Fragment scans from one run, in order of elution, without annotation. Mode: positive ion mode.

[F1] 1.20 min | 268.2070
```
136.0880:30
147.0464:13
150.0267:13
176.9529:15
192.0109:14
206.9737:29
207.9596:10
208.9581:10
220.0126:23
221.1407:16
222.9778:20
230.9860:19
236.0326:29
238.1336:11
238.9646:24
247.9979:100
249.0078:69
249.8125:16
250.0976:35
250.9085:32
251.1835:14
257.1780:11
```

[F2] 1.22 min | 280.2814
```
109.0944:8
122.0404:4
147.8746:5
148.9751:5
149.9790:4
152.0539:5
153.0399:16
179.9778:100
182.0003:18
218.9788:4
220.9741:6
231.9566:4
234.0847:6
244.1037:5
245.1180:7
247.9446:10
248.9911:9
255.8876:8
258.2402:5
261.0365:12
261.9810:28
263.0402:8
```

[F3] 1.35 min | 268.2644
```
107.1162:30
114.1040:22
136.0594:43
145.8966:18
149.9527:38
151.9791:18
164.9906:24
182.0452:21
189.9279:19
207.0888:32
222.9019:31
226.0081:33
232.1862:25
236.9283:20
237.9877:56
239.0038:31
240.9291:22
247.9473:67
248.1155:25
248.9913:66
249.9408:100
250.9092:40
```

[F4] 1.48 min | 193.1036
```
117.0527:24
135.1777:49
145.0219:55
146.9904:61
149.9243:35
150.8893:54
163.9883:89
169.8343:72
172.8601:100
173.0156:48
173.8910:46
176.9904:21
```

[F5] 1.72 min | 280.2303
```
112.0573:3
119.9944:4
123.1626:4
148.0061:5
152.9560:14
168.0360:5
177.1305:5
180.0177:100
182.0168:15
205.0859:6
220.9883:7
236.0779:4
242.0174:4
243.1500:3
247.9579:3
248.1596:3
252.0053:3
259.9909:23
260.9916:11
262.0466:12
263.3201:5
277.9989:28
```

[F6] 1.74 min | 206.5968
```
108.0665:16
109.0531:15
119.9591:21
126.8655:37
135.0173:13
136.9277:39
147.0528:35
149.9910:15
158.9767:19
159.9278:66
162.9583:12
163.9906:13
165.1466:10
177.1602:32
178.0243:26
179.0528:28
186.8925:100
187.0250:31
188.2408:10
189.0035:39
```

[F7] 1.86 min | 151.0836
```
123.0219:7
130.9705:28
131.9582:18
132.8564:6
133.9221:3
148.9242:100
```

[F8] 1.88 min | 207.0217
```
122.0215:17
122.8967:20
123.1296:19
134.8972:15
144.8658:11
145.1192:18
157.0212:13
158.9910:21
162.8489:18
163.8655:22
165.0215:16
170.9595:15
172.8660:9
176.8022:51
176.9886:27
179.0215:9
181.8144:15
186.9110:100
187.9420:17
189.0035:31
190.0530:9
```

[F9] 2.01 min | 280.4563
```
135.0722:3
152.9898:10
163.9543:5
180.0008:100
181.9967:11
219.0160:6
220.0458:4
225.0627:3
232.8965:4
233.9935:7
237.0474:4
238.0044:4
243.1682:3
243.9268:4
248.1594:6
249.0684:10
252.0366:4
256.9003:4
260.9684:8
261.9860:13
262.9453:12
264.8121:3
```

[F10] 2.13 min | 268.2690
```
104.0133:15
112.1153:10
145.9904:8
162.9973:25
163.9579:8
201.9341:9
208.9949:14
211.9279:12
220.9886:13
223.8848:9
233.0179:31
233.9450:9
234.8657:24
235.8345:9
236.9780:9
238.9596:9
247.9781:35
249.1642:44
249.9906:100
251.1420:18
257.0940:11
265.8268:13
```

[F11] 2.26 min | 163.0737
```
106.1264:22
117.0459:51
118.0418:18
119.0215:15
134.9489:27
143.9851:4
144.9569:5
145.9656:100
153.0213:23
```

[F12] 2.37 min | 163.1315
```
117.0362:47
117.8344:11
121.0513:4
144.8850:55
145.9507:100
```

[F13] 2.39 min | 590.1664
```
302.9153:3
304.9165:3
361.8539:3
362.9451:9
377.0013:3
378.8898:2
390.9106:6
407.9353:20
408.9392:100
409.9134:29
410.9456:18
411.8895:4
425.9644:7
426.9340:14
427.9633:22
428.9883:8
429.9116:3
498.9166:5
500.8477:3
570.8817:8
571.9470:11
572.8927:3
```

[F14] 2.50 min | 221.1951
```
109.0219:3
121.0471:6
131.9884:2
135.0533:3
151.0791:7
163.0995:12
163.9571:6
173.1467:9
176.8527:10
188.9907:6
190.9904:5
192.9624:17
201.9936:8
202.9540:100
203.9756:15
209.8963:3
```

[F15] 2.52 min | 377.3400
```
185.0228:15
196.9548:19
214.9623:76
234.8194:12
249.0860:14
251.0871:28
253.2361:14
292.9681:15
293.1432:16
312.0052:13
330.8962:19
334.9707:11
340.9800:25
346.9282:11
349.9010:70
350.9122:26
357.8398:17
358.0398:11
358.9427:100
359.1520:24
360.1017:23
361.0332:16
```

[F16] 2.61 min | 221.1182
```
134.9984:8
138.1160:6
146.9592:3
150.9363:6
163.1785:3
174.9893:3
176.9346:48
190.9903:10
192.9758:38
195.9271:3
199.8672:11
200.8708:7
201.9593:23
202.9193:100
206.1468:4
```

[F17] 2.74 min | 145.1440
```
100.9594:10
115.0532:24
117.9423:9
124.9997:100
126.0216:10
126.9280:16
```

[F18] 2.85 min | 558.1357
```
299.2481:5
388.9224:3
436.9594:3
450.0138:3
452.2405:2
493.8623:10
494.9324:5
495.8658:4
520.9189:4
522.4467:3
523.4074:5
524.4514:3
524.9755:8
525.9075:100
526.9249:31
527.9278:23
532.7808:2
538.8671:3
539.1432:3
539.8200:4
540.0875:3
540.9558:4
```

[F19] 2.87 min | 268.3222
```
109.0599:10
110.0843:10
136.9796:21
142.0531:13
149.9422:14
188.0835:19
193.9606:11
199.9593:11
207.0437:17
219.8967:10
221.0939:16
222.8967:10
233.0658:10
234.9800:27
239.9669:11
241.8687:23
243.8355:14
248.0002:100
248.9505:62
249.1705:24
249.9414:51
251.0620:13
```

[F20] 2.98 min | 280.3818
```
136.9803:6
144.9558:7
153.0259:8
154.0167:6
162.0575:4
179.9995:100
182.1367:12
202.0014:6
218.8766:6
220.0145:4
231.0025:6
243.1442:5
243.9937:5
245.2313:6
248.0866:7
249.0754:8
252.1031:6
261.0212:10
261.2535:5
262.0186:18
262.9565:18
263.9063:11
```

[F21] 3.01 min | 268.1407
```
108.9989:9
122.0314:7
135.9894:13
167.9325:8
175.0016:13
177.0288:15
189.0178:11
212.8969:10
219.9940:10
224.1061:10
231.0133:20
231.9531:8
234.9014:10
236.9186:7
238.0269:15
238.8883:12
241.7693:12
244.8662:13
248.0339:100
248.9541:89
250.0229:53
250.9774:32
```

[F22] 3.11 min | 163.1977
```
104.9281:57
106.0826:24
107.0844:10
116.9794:100
118.0216:24
135.0219:19
142.8208:16
143.9593:9
144.9741:13
145.9809:76
```

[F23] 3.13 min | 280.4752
```
120.0053:7
125.0945:6
136.9866:6
151.0286:8
152.9925:11
161.9622:8
179.9819:100
180.9453:6
182.0430:20
211.0020:11
218.9436:12
233.0389:6
235.9890:6
238.0107:9
243.9925:11
247.9914:7
249.0078:7
252.0683:10
261.0076:20
261.9427:18
262.1790:7
262.9908:12
```

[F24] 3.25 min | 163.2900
```
104.8969:10
116.9961:81
118.1186:33
135.0530:9
142.8732:12
143.0958:6
143.8258:12
144.8737:10
145.9424:100
```

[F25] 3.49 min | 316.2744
```
102.0834:100
110.9212:7
123.0667:18
133.0527:10
177.9887:9
184.0014:9
185.9291:7
192.9593:7
200.8845:7
202.0760:8
203.0228:34
217.0136:8
240.9336:8
255.0573:32
257.1342:9
268.9726:7
270.9822:8
294.9863:8
296.0038:31
297.0207:49
298.0338:44
299.0186:55
```

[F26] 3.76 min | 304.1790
```
169.0241:17
178.9861:18
217.9893:23
222.0548:14
243.0401:26
243.9954:36
248.1296:14
256.9650:40
257.9837:43
266.0770:20
267.8047:15
269.0131:14
271.0462:26
272.0768:15
275.1140:33
275.9672:38
277.0503:16
280.7067:42
284.0032:100
284.9602:76
286.0015:98
287.0150:42
```

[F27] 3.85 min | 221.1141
```
119.8965:2
146.9739:4
149.0498:5
159.0461:14
159.9466:3
161.0697:4
162.9528:2
173.0040:4
173.9951:7
174.9437:30
176.9302:9
185.0176:3
191.0220:19
192.9462:100
194.0156:3
200.9194:10
201.8487:2
202.8425:10
203.0638:2
```

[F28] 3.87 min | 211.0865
```
113.9907:26
121.0717:16
131.0841:14
132.0531:16
133.0277:23
135.8741:37
136.0560:35
138.0594:11
139.0744:20
151.0708:20
154.9590:12
162.9905:20
165.9985:50
167.0450:64
169.8968:12
181.1120:37
183.0974:92
188.9593:22
191.0255:94
191.9797:100
192.9574:55
204.9596:21
```

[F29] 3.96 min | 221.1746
```
121.1458:4
138.9288:38
147.9595:35
150.9936:27
159.0815:34
161.0194:7
163.0526:9
167.1144:10
175.1412:19
175.9279:13
176.9826:100
178.8967:10
192.9064:68
193.1319:8
202.9367:17
205.9375:15
```

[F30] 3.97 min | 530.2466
```
339.0852:4
441.9819:100
442.9526:35
443.9903:9
449.9999:18
451.0908:8
457.9567:4
467.9915:91
469.0121:26
469.9227:10
485.9662:14
486.9146:16
487.9497:9
494.0203:4
494.9245:5
498.0315:5
507.3037:4
510.2625:4
511.0153:7
511.9523:24
513.0227:18
514.0140:6
```

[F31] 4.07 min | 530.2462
```
175.9236:14
377.0021:72
393.0917:14
431.9436:13
441.9792:50
442.9643:27
467.9708:80
468.9727:29
470.0877:14
470.8458:13
486.0423:46
486.9616:21
487.1364:14
493.9237:17
495.2017:15
497.0733:25
499.0704:15
504.0374:14
511.0377:57
511.9976:100
513.0232:64
514.0408:30
```

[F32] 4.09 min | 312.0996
```
117.0365:3
145.0170:79
145.9991:9
175.0519:3
176.9988:100
177.9470:14
187.9995:86
188.9240:10
206.0285:2
235.9388:3
251.1425:3
252.9067:3
262.0831:2
266.9798:3
275.1155:4
277.9089:2
278.9781:3
279.9857:3
291.9843:7
293.0312:7
294.0080:8
294.9099:4
```

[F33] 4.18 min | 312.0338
```
117.0962:4
145.0071:41
161.9687:5
166.9505:5
175.0345:7
175.9571:7
176.9874:100
187.9735:40
250.0229:5
251.9584:5
263.9781:4
266.9662:7
268.0188:5
277.8841:8
279.0013:6
279.9422:10
283.0961:6
292.0309:20
292.9977:15
293.2124:5
294.0029:12
295.0197:10
```

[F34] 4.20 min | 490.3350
```
136.0201:5
268.0322:27
269.0397:5
276.9386:5
297.0168:6
311.0190:10
327.0106:5
328.0519:5
338.1048:8
358.0202:10
431.1159:8
444.0698:8
446.0053:8
453.9907:9
454.9933:5
459.0564:6
460.0287:4
471.0643:17
472.0321:100
473.0855:42
474.0277:23
474.9714:10
```

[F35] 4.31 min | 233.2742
```
113.1467:22
120.9593:34
124.0843:42
144.9889:39
146.9585:40
147.9592:24
148.8084:14
148.9893:23
158.9282:57
159.9216:27
175.9903:17
186.1153:16
187.8036:52
188.0607:18
189.9667:93
195.0023:19
202.9850:100
204.0839:20
213.0480:99
214.1470:43
215.0154:73
216.9279:22
```

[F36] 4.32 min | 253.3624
```
190.9358:8
192.9728:5
202.9664:23
206.9490:3
220.9434:100
221.9854:11
233.9925:6
235.9757:2
```

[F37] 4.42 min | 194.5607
```
132.9907:29
134.1155:43
137.1470:23
152.0695:17
164.9901:34
165.9277:31
168.9871:5
175.0161:43
176.9928:100
177.8960:25
```

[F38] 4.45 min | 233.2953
```
138.0119:17
138.9812:47
140.0064:32
144.0216:31
145.0094:16
157.0406:11
161.0871:16
173.0473:26
175.0129:10
186.1313:27
187.0690:21
188.0541:13
189.0116:23
189.9979:16
191.1490:14
201.9794:10
203.0285:100
204.0546:31
212.9738:34
213.1935:13
213.9576:13
214.9480:27
```

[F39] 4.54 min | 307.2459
```
113.1107:16
114.1153:17
115.0578:11
131.0787:52
132.1143:4
144.9935:8
157.0307:27
158.0777:3
176.9956:100
177.9903:11
248.1463:3
287.0010:3
289.0202:4
```

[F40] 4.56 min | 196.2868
```
112.0518:12
132.9883:14
135.0012:48
140.1759:36
148.0836:15
148.9721:81
152.0251:100
158.9276:14
166.9905:26
176.9520:68
177.1436:60
177.9305:80
```

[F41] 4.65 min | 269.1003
```
207.0466:18
208.0361:4
221.0446:13
225.0642:2
233.0146:95
233.9972:13
250.9956:100
251.9999:11
```

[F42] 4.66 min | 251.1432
```
190.9885:3
205.0039:2
207.0116:21
221.0194:54
222.0291:3
232.9994:100
234.0028:8
```

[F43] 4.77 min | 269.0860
```
207.0351:19
208.0444:5
221.0142:15
222.0164:2
232.9905:100
234.0119:13
238.9902:2
251.0001:70
251.9830:9
```

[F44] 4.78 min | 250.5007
```
133.0437:3
157.0164:4
159.0164:8
161.0123:4
179.0821:2
187.0381:18
188.9816:10
191.0458:6
198.9509:2
203.9785:6
204.9572:4
207.0669:21
215.9732:3
221.0090:50
231.1278:7
233.0090:100
```

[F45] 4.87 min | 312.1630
```
145.0051:14
176.9571:100
177.9900:10
187.9601:3
```

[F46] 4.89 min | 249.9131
```
131.1187:28
137.0758:53
159.0152:75
161.0646:23
186.9945:100
189.0340:89
202.1073:20
203.0013:27
203.9367:17
204.8410:18
205.0250:20
205.9697:35
206.9741:23
215.2222:22
216.9854:34
220.8041:17
221.1685:83
229.9655:34
231.0225:97
231.9234:21
232.1073:20
233.0347:33
```

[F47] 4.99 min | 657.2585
```
486.0711:10
487.1066:7
504.0789:7
621.1347:10
622.0945:9
639.1050:100
640.0723:31
```

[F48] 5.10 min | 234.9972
```
104.9661:6
111.0343:16
120.9351:13
148.9282:10
159.0278:18
161.0003:13
162.9594:8
165.0246:9
170.0217:11
175.0930:11
177.0439:47
187.0637:16
189.0853:15
190.9994:100
192.9988:8
202.8040:7
205.0884:29
205.9411:11
207.0410:16
215.0580:44
215.8808:7
216.9899:52
```

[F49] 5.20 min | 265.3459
```
148.9298:22
149.9280:25
171.0087:11
190.9823:24
193.9603:13
201.9296:11
207.0361:36
216.9707:17
217.9595:10
218.8627:11
220.0453:52
222.9953:13
228.9999:10
234.9581:23
235.9513:29
236.0873:15
244.9601:11
245.1216:10
246.0164:100
247.0111:66
248.0204:32
263.8064:10
```

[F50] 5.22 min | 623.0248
```
312.0496:37
331.0852:20
336.0367:38
336.9709:35
486.0971:63
486.9989:25
489.0720:18
496.9992:21
560.0209:20
561.9451:27
576.0109:22
579.0916:20
586.0317:21
589.9357:26
592.0045:23
592.9814:31
603.0243:60
604.0542:97
605.0659:100
605.3279:18
605.9460:69
606.9846:24
```

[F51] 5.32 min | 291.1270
```
244.9876:23
246.0533:4
271.0042:4
272.0853:2
272.9903:100
273.9696:11
```

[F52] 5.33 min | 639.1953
```
270.0380:29
271.1484:4
298.9992:13
299.9912:3
351.0365:18
377.1037:4
457.2007:3
486.1081:36
487.1498:9
497.1336:3
504.0627:8
504.9862:3
518.0485:5
527.0428:4
528.0214:3
595.1849:6
605.0016:3
606.1206:3
620.1276:11
621.0994:100
622.0544:34
623.0295:6
```

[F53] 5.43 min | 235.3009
```
121.1111:8
131.0851:5
145.1783:4
159.0359:8
159.9977:3
163.0484:21
165.0209:27
172.9735:3
174.9991:6
175.9882:9
177.0152:4
189.0036:43
189.9500:3
191.0439:79
192.0250:5
192.9968:31
206.9851:100
208.0111:10
217.0137:33
218.0472:3
219.9777:65
221.0843:5
```

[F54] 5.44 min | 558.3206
```
444.1474:3
457.0804:7
468.0669:5
469.0828:3
470.0240:100
471.0286:42
472.0210:9
482.0256:9
483.0072:2
486.0019:3
496.0287:9
497.0328:3
498.0227:2
513.0309:3
514.0623:30
515.0492:41
516.0776:13
525.9528:3
538.9646:3
540.0305:17
541.0015:16
542.0135:5
```

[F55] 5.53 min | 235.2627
```
116.1156:4
130.8965:7
131.0873:6
136.9862:6
145.0334:7
159.1640:4
163.0329:9
164.9503:13
173.0220:4
176.0182:11
187.9452:10
189.0083:17
189.1429:4
191.0203:85
191.9594:6
193.0114:32
202.9932:10
207.0053:100
216.1087:7
216.9803:28
219.9247:35
220.1103:17
```

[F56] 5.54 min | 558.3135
```
296.9685:6
360.0499:5
385.0761:6
456.9395:5
470.0151:100
470.9796:36
471.9968:7
482.0804:7
496.0549:11
497.0310:5
503.2487:9
514.0343:22
514.8013:6
515.0375:18
516.0383:14
526.0282:7
531.1548:14
539.0452:14
539.9723:25
540.1883:6
541.0279:25
542.0275:12
```

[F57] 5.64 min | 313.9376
```
145.0075:13
177.0000:100
177.9866:10
188.0027:6
295.0464:3
297.0359:3
```

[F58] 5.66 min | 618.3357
```
200.9396:6
265.1073:14
297.0437:8
298.0319:12
325.0128:20
351.0785:7
357.0334:28
358.0914:6
453.1291:11
455.1128:15
460.1291:6
481.0954:100
482.0510:27
488.0691:70
489.0903:19
494.1357:8
553.0785:8
559.0162:7
599.0840:9
600.0601:22
601.0848:8
602.1053:12
```

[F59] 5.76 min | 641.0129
```
264.9905:3
291.0347:3
351.0465:7
460.1326:10
461.0801:4
478.9907:2
484.1351:3
486.0547:26
487.0076:11
488.0925:21
489.0569:8
503.1170:8
504.0460:12
514.0764:2
515.0510:3
545.0646:2
581.1500:2
621.1277:22
622.0928:14
623.1396:100
624.0804:34
630.2094:2
```

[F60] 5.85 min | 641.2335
```
310.0149:5
354.1019:3
460.0871:3
461.0953:2
462.0870:5
486.0133:5
487.0559:6
488.0912:10
489.0830:5
501.0334:4
503.1084:5
504.0461:5
622.1180:24
623.1066:100
624.1204:31
625.0476:8
```

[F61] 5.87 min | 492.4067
```
176.9388:18
200.9856:18
235.0050:19
257.0476:32
329.0920:20
337.1454:17
338.0467:48
354.0593:89
355.0498:70
355.9879:28
368.0365:20
431.0098:16
434.0296:19
447.1008:19
448.0176:15
457.1384:32
458.0817:27
462.1051:20
473.0500:58
474.0997:100
475.1075:89
476.0130:84
```

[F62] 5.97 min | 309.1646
```
193.0842:7
194.9905:5
203.0531:6
209.1164:3
235.2407:5
247.1413:4
251.0218:5
261.1712:4
262.9684:7
264.0214:7
273.1349:7
279.9280:3
280.9912:100
281.9695:7
289.0451:9
289.9018:5
290.0883:3
291.1246:18
292.0552:4
292.6898:7
292.9699:3
306.9553:4
```

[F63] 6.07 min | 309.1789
```
117.0454:19
163.0690:12
169.0263:13
171.0039:20
177.0568:14
184.9180:15
189.1300:14
204.9928:28
227.0925:16
235.1588:13
249.0231:12
253.0812:13
255.0988:13
261.9906:13
262.9934:24
271.0601:36
273.0213:29
274.9809:22
281.0010:100
289.0692:75
290.0150:61
291.0580:63
```

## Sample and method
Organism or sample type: Fungi
Mass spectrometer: amaZon X
Preparation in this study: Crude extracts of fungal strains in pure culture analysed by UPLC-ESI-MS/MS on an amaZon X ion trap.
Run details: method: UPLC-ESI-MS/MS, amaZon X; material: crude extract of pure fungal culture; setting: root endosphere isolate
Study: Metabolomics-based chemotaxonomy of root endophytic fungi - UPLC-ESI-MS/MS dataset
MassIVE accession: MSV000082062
